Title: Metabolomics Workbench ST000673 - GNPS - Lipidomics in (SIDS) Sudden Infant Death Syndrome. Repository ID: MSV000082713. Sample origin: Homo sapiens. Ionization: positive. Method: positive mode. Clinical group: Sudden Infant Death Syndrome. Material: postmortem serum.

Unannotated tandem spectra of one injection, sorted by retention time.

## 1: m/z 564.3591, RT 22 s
peak_list = [(112.8958,20),(114.8912,15),(136.9391,15),(257.1739,14),(270.8300,12),(286.8022,16),(292.8748,21),(294.8723,28),(300.9460,13),(308.8443,12),(310.8459,13),(343.2479,17),(466.7844,52),(511.3142,11),(511.3337,15),(515.2672,14),(526.2348,33),(528.1951,16),(528.2293,17),(529.3354,47),(547.3423,41),(564.3521,100)]

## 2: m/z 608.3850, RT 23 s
peak_list = [(112.8946,5),(136.9392,6),(166.9485,7),(218.9431,8),(234.9170,9),(270.8259,6),(294.8724,8),(308.8484,5),(316.9175,8),(330.9602,9),(332.8916,5),(346.9292,8),(412.7957,5),(483.2384,7),(510.2563,100),(510.7740,13),(510.9290,12),(526.2303,85),(526.9055,5),(559.3080,13),(591.3530,6),(608.3795,31)]

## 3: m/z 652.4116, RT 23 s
peak_list = [(112.8966,31),(136.9396,29),(218.9410,20),(234.9182,21),(236.9124,9),(276.9000,14),(292.8754,100),(300.9504,13),(308.8532,8),(316.9144,24),(332.8942,14),(390.8555,13),(456.8804,39),(472.8563,49),(554.3026,46),(554.6962,14),(554.8570,85),(570.8309,22),(592.2592,21),(603.3333,22),(619.6716,10),(646.7599,11)]

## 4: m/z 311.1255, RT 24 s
peak_list = [(112.8956,6),(114.8933,21),(136.9391,5),(138.9400,2),(209.1162,1),(210.8706,1),(212.8327,1),(212.8687,7),(212.9723,3),(228.9509,2),(234.9161,1),(236.9147,1),(237.1134,1),(250.9142,1),(250.9321,1),(311.1247,100)]

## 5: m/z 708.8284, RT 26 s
peak_list = [(136.9392,23),(218.9426,14),(234.9167,54),(316.9193,51),(316.9946,2),(332.8945,59),(414.8963,41),(430.8687,9),(512.8714,75),(512.9427,3),(528.8442,15),(610.8471,100),(610.9221,2),(611.3359,9),(626.8229,4),(649.2906,4),(708.8232,73)]

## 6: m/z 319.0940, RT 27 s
peak_list = [(94.9295,6),(122.9266,2),(136.9401,47),(138.9377,51),(145.1016,2),(160.9056,2),(176.8750,3),(176.9340,2),(205.1201,2),(218.9427,15),(220.9013,4),(220.9407,27),(221.0337,40),(234.9168,5),(236.9145,14),(237.0855,1),(258.9809,2),(274.9101,11),(301.1994,1),(319.0932,100)]

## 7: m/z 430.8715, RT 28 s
peak_list = [(136.9398,74),(232.9021,3),(234.1707,4),(234.9157,100),(288.8608,2),(332.8929,84),(333.1169,3),(395.2637,2),(422.2556,2),(430.8734,14)]

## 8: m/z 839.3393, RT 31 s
peak_list = [(425.1354,41),(453.1660,100),(839.3385,13)]

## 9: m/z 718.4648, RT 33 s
peak_list = [(119.0871,8),(171.1037,4),(229.1438,6),(257.1734,14),(258.1790,3),(281.1402,4),(387.1787,23),(404.2077,20),(415.2122,52),(416.2183,4),(427.2705,34),(432.2259,8),(432.2448,23),(437.1955,22),(438.1933,19),(453.1679,83),(454.1731,76),(455.1672,5),(456.1667,4),(513.3357,29),(683.4330,100),(701.4373,37)]

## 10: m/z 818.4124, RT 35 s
peak_list = [(119.0852,11),(135.0798,3),(281.1370,6),(387.1793,26),(404.2063,15),(415.2109,100),(432.2375,49),(818.4082,26)]

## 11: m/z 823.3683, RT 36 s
peak_list = [(409.1602,25),(437.1920,100),(453.1661,7),(823.3628,31)]

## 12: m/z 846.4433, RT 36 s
peak_list = [(119.0850,15),(135.0800,6),(281.1378,13),(295.1175,4),(397.2010,4),(415.2094,100),(432.2361,50),(846.4383,18)]

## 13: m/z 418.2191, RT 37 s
peak_list = [(105.0661,2),(111.0424,2),(115.0441,2),(119.0857,41),(120.0891,35),(121.0915,14),(133.0624,3),(135.0798,7),(136.0844,3),(137.0847,2),(187.1073,4),(201.1137,7),(229.1424,7),(267.1187,3),(269.1780,2),(287.1872,8),(383.1510,3),(383.2426,3),(383.2775,2),(401.2163,74),(401.2933,4),(418.2210,100)]

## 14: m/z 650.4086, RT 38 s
peak_list = [(119.0860,3),(203.1415,2),(219.1740,50),(236.1398,2),(343.2456,2),(345.2631,2),(415.2103,12),(432.2235,3),(432.2426,5),(437.1919,1),(438.2025,1),(454.1695,6),(456.1731,1),(511.3232,1),(515.3384,2),(529.3441,2),(615.3620,4),(615.3924,9),(633.4150,6),(650.4064,100)]

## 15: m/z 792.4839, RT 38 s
peak_list = [(119.0853,9),(135.0807,3),(203.1658,2),(281.1386,5),(343.2491,9),(361.2590,10),(378.2843,3),(415.2124,100),(432.2392,60),(453.1641,6),(454.1687,6),(757.4585,2),(775.5378,4),(792.4797,30)]

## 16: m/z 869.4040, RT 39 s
peak_list = [(453.1670,45),(454.1711,65),(455.1682,100)]

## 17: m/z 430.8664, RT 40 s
peak_list = [(119.0884,24),(120.0886,16),(133.0645,100),(133.0997,19),(145.1001,16),(147.1127,9),(163.1116,11),(177.1232,11),(200.1075,7),(269.1949,10),(279.1194,33),(280.1289,24),(297.1316,82),(367.2990,18),(377.2779,14),(395.2974,72),(396.1959,9),(413.2017,17),(413.3006,27),(414.2014,41),(414.2259,12),(415.2011,10)]

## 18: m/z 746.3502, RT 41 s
peak_list = [(119.0859,13),(135.0806,3),(281.1391,6),(415.2115,100),(432.2380,61),(746.3568,8)]

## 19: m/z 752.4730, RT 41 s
peak_list = [(119.0854,9),(135.0799,3),(281.1359,5),(337.1047,3),(415.2112,100),(432.2378,42),(437.1937,19),(438.1968,27),(453.1659,2),(454.1707,2),(752.4781,16)]

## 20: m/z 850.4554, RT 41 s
peak_list = [(119.0860,18),(120.0899,12),(135.0804,6),(159.1371,6),(281.1375,5),(282.1417,5),(283.1443,5),(415.2110,38),(416.2149,75),(417.2179,90),(418.2202,75),(419.2220,31),(432.2390,16),(433.2421,39),(434.2451,47),(435.2468,38),(436.2492,15),(437.1949,16),(438.1991,13),(833.5840,9),(847.8470,5),(850.4615,100)]

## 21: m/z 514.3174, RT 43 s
peak_list = [(55.0576,1),(83.0871,2),(100.1131,22),(119.0859,9),(135.0802,2),(145.1224,1),(159.1379,1),(203.1641,1),(281.1361,2),(415.2110,19),(454.1570,1),(497.3700,3),(505.8592,1),(512.6804,1),(514.3151,100)]

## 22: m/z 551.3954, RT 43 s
peak_list = [(89.0616,2),(115.1127,2),(119.0849,5),(133.0866,2),(136.0888,4),(137.0708,15),(159.1355,2),(319.2217,2),(415.2108,8),(453.1649,100),(491.1201,12),(516.3464,7),(534.3797,4),(542.8798,13),(551.3929,66)]

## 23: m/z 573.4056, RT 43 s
peak_list = [(59.0519,3),(89.0603,4),(101.0958,3),(133.0843,4),(147.1069,3),(159.1357,5),(185.0071,3),(191.1265,2),(203.1592,3),(319.0859,3),(379.1058,7),(437.1893,3),(452.2728,2),(453.1600,21),(502.3833,2),(513.1772,100),(514.1765,5),(541.0220,2),(546.7034,2),(556.4139,11),(564.8864,6),(565.4086,2)]

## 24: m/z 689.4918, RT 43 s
peak_list = [(59.0728,1),(119.0895,2),(133.0889,1),(145.1233,1),(175.1325,2),(177.1089,4),(274.1657,2),(275.1521,2),(281.1357,1),(371.2284,2),(415.2186,5),(416.2198,7),(437.1812,6),(437.2032,3),(438.1924,2),(439.2070,4),(453.1682,13),(629.1682,3),(654.3945,3),(680.9561,2),(680.9822,5),(689.4854,100)]

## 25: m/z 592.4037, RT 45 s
peak_list = [(178.1232,2),(229.1400,2),(243.1577,2),(257.1736,3),(287.1839,5),(301.2050,4),(315.2181,6),(329.2305,7),(343.2463,4),(413.2505,6),(471.2928,11),(499.3238,18),(512.4103,5),(557.3676,100),(575.3804,6),(592.4020,43)]

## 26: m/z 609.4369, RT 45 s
peak_list = [(133.0853,3),(145.1197,3),(147.1066,2),(159.1407,3),(177.1093,2),(191.1270,3),(194.1149,4),(195.1214,2),(203.1634,3),(318.2255,2),(437.1913,9),(488.3100,2),(488.3355,2),(515.3509,3),(516.3495,6),(549.3387,4),(573.3965,2),(574.3867,21),(592.3504,4),(600.9247,9),(601.4241,5),(609.4327,100)]

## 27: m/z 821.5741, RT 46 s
peak_list = [(159.1378,2),(388.1968,2),(389.1982,2),(407.1388,11),(407.1821,16),(407.2340,5),(407.2781,3),(437.1929,33),(453.1664,100),(768.4968,3),(786.5030,8)]

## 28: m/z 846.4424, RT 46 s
peak_list = [(119.0862,10),(135.0810,3),(281.1386,9),(295.1172,2),(397.2011,2),(415.2106,100),(432.2375,26),(846.4396,12)]

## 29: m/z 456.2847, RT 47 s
peak_list = [(59.0592,3),(59.0651,6),(88.0799,3),(88.1127,53),(133.0877,5),(177.1118,3),(223.1693,4),(235.2029,5),(253.2201,2),(279.2349,7),(305.2447,4),(318.1858,2),(327.1984,6),(375.3217,11),(385.3089,11),(393.3358,6),(403.3133,21),(421.3307,28),(439.3362,39),(454.7250,4),(454.7448,3),(456.2846,100)]

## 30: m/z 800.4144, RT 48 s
peak_list = [(119.0863,11),(135.0815,3),(281.1388,6),(313.1200,11),(369.1828,57),(386.2101,27),(397.2051,3),(415.2114,100),(432.2387,26),(453.1693,3),(454.1737,4),(800.4183,36)]

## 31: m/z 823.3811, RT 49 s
peak_list = [(407.1818,5),(408.1854,6),(409.1725,36),(409.2578,21),(437.1934,100),(438.1977,9),(439.2010,7),(453.1693,14),(454.1677,6),(455.1697,15),(616.1765,8),(823.3831,58)]

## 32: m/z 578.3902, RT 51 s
peak_list = [(171.1017,3),(229.1443,5),(257.1730,4),(287.1853,7),(315.2162,10),(457.2820,4),(485.3105,18),(543.3517,100),(561.3882,6),(578.3879,57)]

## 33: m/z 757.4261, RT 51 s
peak_list = [(343.2227,12),(415.2308,2),(437.1924,100),(757.4286,20)]

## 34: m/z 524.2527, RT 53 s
peak_list = [(331.1305,13),(377.0924,5),(387.1935,9),(395.1014,22),(433.1554,8),(451.1650,100),(507.2273,7),(524.2534,15)]

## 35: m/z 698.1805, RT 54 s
peak_list = [(521.1392,11),(594.1671,17),(638.1577,100),(656.1697,8),(698.1780,55)]

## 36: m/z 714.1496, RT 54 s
peak_list = [(537.1071,3),(610.1401,21),(616.1758,2),(654.1293,100),(672.1454,9),(714.1473,65)]

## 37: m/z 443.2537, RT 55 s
peak_list = [(59.0631,75),(100.1117,11),(101.1078,5),(119.0839,16),(120.0915,6),(125.0975,5),(133.0630,8),(147.1201,9),(153.0915,7),(215.1287,7),(221.1462,7),(229.1446,7),(257.1664,6),(257.1785,9),(263.1281,8),(371.3221,6),(385.2227,11),(389.3426,100),(398.2022,5),(407.3495,40),(408.3161,6),(425.3620,14)]

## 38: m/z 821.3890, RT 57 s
peak_list = [(407.1245,2),(407.1824,80),(423.1591,8),(437.1933,100),(438.1983,3),(453.1649,20),(479.2407,10),(523.2599,6),(616.1619,7),(617.1824,3),(804.5771,5),(812.9836,3),(821.3912,73)]

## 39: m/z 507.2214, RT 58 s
peak_list = [(111.0897,7),(175.0121,13),(195.1107,5),(209.0798,5),(227.1247,19),(231.0786,4),(331.1302,30),(335.1290,9),(339.0315,18),(339.2485,18),(339.2667,3),(377.0801,38),(387.2169,6),(395.0979,45),(444.3696,7),(451.1651,100),(472.3509,25),(489.3512,18),(490.2430,11),(490.3524,11)]

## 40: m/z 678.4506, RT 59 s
peak_list = [(559.1657,3),(616.1791,3),(617.1798,13),(618.1823,100),(678.4507,24)]

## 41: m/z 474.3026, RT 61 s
peak_list = [(119.0853,10),(135.0807,2),(161.1318,4),(171.1013,4),(257.1752,7),(261.1116,6),(263.1263,3),(343.2450,3),(399.2361,2),(439.2494,10),(457.2784,100),(474.3011,37)]

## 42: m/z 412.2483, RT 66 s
peak_list = [(55.0582,2),(74.1003,4),(83.0890,8),(88.1130,6),(100.1132,100),(133.0636,4),(161.1347,2),(245.1121,12),(313.2907,3),(320.2578,4),(325.2895,8),(326.7209,3),(359.2954,20),(370.2219,3),(377.2692,4),(377.2994,13),(395.2184,3),(395.2801,3),(395.3152,14),(395.4022,4),(412.2493,95)]

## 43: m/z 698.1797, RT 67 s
peak_list = [(521.1393,12),(594.1672,18),(638.1561,100),(656.1695,9),(698.1772,54)]

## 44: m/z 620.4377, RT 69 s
peak_list = [(171.1011,2),(243.1591,2),(257.1744,3),(271.1895,3),(315.2150,7),(329.2320,10),(343.2478,4),(357.2630,3),(413.2537,3),(441.2821,3),(499.3252,26),(527.3554,13),(585.3978,100),(603.4078,12),(620.4332,52)]

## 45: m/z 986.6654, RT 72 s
peak_list = [(483.2479,1),(542.3191,11),(557.1613,1),(566.3176,2),(616.1746,62),(969.6268,5),(986.6590,100)]

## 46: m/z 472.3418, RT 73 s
peak_list = [(88.1128,3),(119.0845,21),(245.2291,3),(263.1184,3),(263.2397,4),(279.1252,3),(319.2716,3),(367.3442,4),(377.3371,13),(383.3120,3),(391.3544,18),(395.3287,3),(395.3528,26),(397.1985,5),(401.3400,16),(418.3758,5),(419.3524,24),(437.3556,11),(454.3947,3),(455.2404,67),(455.3664,36),(472.3427,100)]

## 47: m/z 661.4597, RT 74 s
peak_list = [(59.0638,3),(146.9825,1),(337.2191,1),(365.1405,2),(472.3023,1),(520.3313,1),(543.3292,1),(616.1776,21),(617.1751,1),(632.1547,1),(632.1866,1),(644.3708,15),(644.3925,1),(661.4624,100)]

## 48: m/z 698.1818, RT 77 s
peak_list = [(498.1476,2),(521.1377,15),(594.1655,25),(638.1560,100),(656.1662,8),(698.1766,47)]

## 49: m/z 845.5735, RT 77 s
peak_list = [(59.0637,1),(448.3479,1),(483.2465,3),(484.2487,3),(542.3215,24),(543.3242,34),(566.3227,2),(616.1866,2),(617.1744,3),(804.2825,1),(804.3145,1),(845.5729,100)]

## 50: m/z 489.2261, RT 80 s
peak_list = [(59.0639,26),(59.0871,2),(105.0708,4),(119.0865,6),(120.0900,4),(209.1160,3),(215.1261,1),(222.1517,2),(249.1168,2),(257.1683,2),(257.1785,3),(303.2282,3),(321.2456,2),(326.2511,2),(392.3481,10),(416.2126,13),(418.3670,3),(435.3413,3),(471.2962,4),(472.2930,64),(472.4005,5),(489.2232,100)]

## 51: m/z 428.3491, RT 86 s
peak_list = [(88.1142,3),(98.9760,2),(169.0601,2),(187.0748,81),(243.1376,47),(267.1627,100),(285.1742,5),(299.2010,37),(308.1898,4),(327.1852,44),(327.2176,3),(355.2648,23),(361.2733,2),(368.2081,7),(387.2123,5),(387.2394,3),(393.2964,3),(393.3342,4),(411.2198,12),(411.2707,4),(411.3246,5),(428.3517,52)]

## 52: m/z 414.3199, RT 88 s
peak_list = [(88.1119,9),(89.0619,5),(119.0877,8),(121.0658,12),(133.0645,20),(133.0841,8),(165.0934,11),(183.1092,3),(209.1196,4),(247.1362,4),(247.2080,5),(263.1261,10),(271.1546,75),(291.2335,4),(351.3230,4),(361.3124,13),(379.2568,3),(379.3196,12),(396.3017,3),(397.1997,48),(397.2960,89),(414.3254,100)]

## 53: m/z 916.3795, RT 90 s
peak_list = [(518.3249,2),(521.1410,3),(561.4067,2),(562.4134,2),(594.1709,8),(616.1754,7),(617.1728,5),(638.1553,66),(656.1668,6),(916.3805,100)]

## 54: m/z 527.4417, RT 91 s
peak_list = [(59.0639,19),(113.0948,2),(143.1497,1),(219.1766,2),(364.2840,1),(467.1653,1),(467.2720,1),(468.2631,3),(468.2855,1),(469.3333,6),(474.3679,1),(483.1695,5),(483.1896,1),(484.2453,8),(485.2992,2),(486.1820,2),(486.2863,1),(486.3018,1),(491.2914,1),(491.3141,16),(510.3168,1),(527.4429,100)]

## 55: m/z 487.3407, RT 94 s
peak_list = [(245.1491,5),(247.1647,3),(263.1591,8),(265.1772,2),(281.2474,1),(292.2291,4),(301.2171,1),(319.1326,2),(321.2313,1),(350.3495,1),(367.1847,2),(367.1989,4),(392.3634,5),(398.3605,2),(406.3722,4),(416.3555,15),(434.3704,35),(446.1185,3),(452.3824,10),(469.3910,2),(470.3906,50),(487.3383,100)]

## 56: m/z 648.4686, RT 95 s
peak_list = [(133.0885,3),(171.1000,3),(184.0766,3),(257.1750,6),(271.1886,5),(285.2083,2),(299.2239,2),(305.2459,2),(315.2101,4),(329.2321,2),(343.2528,10),(357.2625,17),(441.2896,4),(485.3186,2),(518.3085,3),(527.3567,36),(546.3475,2),(555.3927,4),(613.4299,98),(631.4377,30),(648.4658,100)]

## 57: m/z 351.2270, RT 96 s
peak_list = [(127.0831,2),(157.1023,3),(169.1028,1),(183.1094,1),(197.1314,2),(201.1271,6),(208.1155,2),(209.1614,2),(226.1932,3),(239.1242,2),(250.1214,1),(292.1655,2),(292.1907,1),(309.2003,2),(333.2782,2),(333.3034,3),(334.1826,1),(351.2282,100)]

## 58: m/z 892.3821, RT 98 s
peak_list = [(496.3418,2),(521.1359,6),(594.1693,11),(638.1584,74),(656.1780,3),(892.3826,100)]

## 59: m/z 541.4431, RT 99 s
peak_list = [(184.0740,14),(189.1630,12),(207.1718,11),(263.2297,13),(281.2469,37),(317.2705,11),(345.2755,11),(438.2164,20),(458.1530,18),(478.3213,18),(487.4109,11),(488.4204,13),(496.3412,91),(497.3440,13),(500.2082,55),(500.2738,12),(505.4268,55),(506.4300,39),(523.3681,15),(523.4368,100),(524.4656,15),(541.4362,31)]

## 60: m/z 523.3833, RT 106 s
peak_list = [(86.0981,4),(104.1080,20),(105.1113,5),(125.0001,5),(184.0734,100),(185.0762,30),(258.1107,2),(340.2932,5),(446.2762,2),(505.3486,52),(521.6907,3)]

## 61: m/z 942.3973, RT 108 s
peak_list = [(426.3584,2),(521.1373,3),(544.3339,3),(594.1686,7),(638.1572,59),(656.1697,5),(661.1479,2),(662.1449,2),(942.3980,100)]

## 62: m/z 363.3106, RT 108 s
peak_list = [(89.0613,4),(177.1120,4),(191.0980,2),(195.1224,15),(251.0475,22),(303.2173,100),(304.2157,6),(304.2329,4),(307.1179,5),(321.2029,2),(321.2407,4),(328.2619,3)]

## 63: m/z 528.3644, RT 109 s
peak_list = [(104.1082,4),(131.0089,1),(161.0199,2),(219.0575,1),(339.2946,2),(345.3021,2),(425.2620,4),(469.2900,39),(487.2014,12),(487.3157,1),(493.3865,1),(511.3264,1),(511.3986,1),(528.3632,100)]
